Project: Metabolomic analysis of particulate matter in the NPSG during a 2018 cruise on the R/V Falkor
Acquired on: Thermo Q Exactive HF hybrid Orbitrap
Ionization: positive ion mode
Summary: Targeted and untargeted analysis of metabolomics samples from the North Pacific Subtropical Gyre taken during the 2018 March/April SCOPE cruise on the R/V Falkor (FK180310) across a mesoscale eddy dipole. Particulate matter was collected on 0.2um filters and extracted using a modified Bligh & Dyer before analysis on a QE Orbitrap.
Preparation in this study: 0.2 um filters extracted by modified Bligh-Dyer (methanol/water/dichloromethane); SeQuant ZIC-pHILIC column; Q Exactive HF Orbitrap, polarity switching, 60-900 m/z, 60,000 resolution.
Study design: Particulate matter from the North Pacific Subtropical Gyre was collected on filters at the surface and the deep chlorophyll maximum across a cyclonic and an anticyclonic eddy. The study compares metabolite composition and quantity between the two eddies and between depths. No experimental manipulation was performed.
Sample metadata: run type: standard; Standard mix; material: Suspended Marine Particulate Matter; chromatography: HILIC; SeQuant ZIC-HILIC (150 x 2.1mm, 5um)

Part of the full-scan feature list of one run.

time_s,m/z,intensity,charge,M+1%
516,241.019,2.0e5,-,-
516,172.133,1.2e5,-,-
516,83.536,1.1e5,-,-
516,227.277,1.0e5,-,-
516,136.062,9.2e4,-,-
516,136.022,9.0e4,-,-
516,112.086,7.9e4,-,-
516,244.118,7.8e4,-,-
516,334.222,7.6e4,-,-
516,169.122,7.5e4,-,-
516,95.546,6.6e4,-,-
516,96.081,5.5e4,-,-
516,108.081,5.5e4,-,-
516,112.062,4.6e4,-,-
517,165.071,3.6e5,-,-
517,240.023,2.2e5,-,-
517,73.532,1.9e5,-,-
517,207.069,1.5e5,-,-
517,140.021,9.6e4,-,-
517,84.064,8.5e4,-,-
517,336.326,8.1e4,-,-
517,127.050,5.6e4,-,-
517,210.113,5.5e4,-,-
518,274.274,7.5e4,-,-
518,273.133,5.6e4,-,-
519,150.091,8.5e4,-,-
519,225.148,6.5e4,-,-
519,216.123,5.6e4,-,-
520,229.107,7.4e4,-,-
521,182.081,2.9e5,-,-
521,101.026,1.7e5,-,-
521,136.076,1.2e5,-,-
521,242.020,1.1e5,-,-
521,318.112,7.9e4,-,-
521,241.107,7.7e4,-,-
521,126.103,6.8e4,-,-
521,168.102,6.2e4,-,-
521,277.199,6.2e4,-,-
521,272.970,6.0e4,-,-
521,83.038,5.7e4,-,-
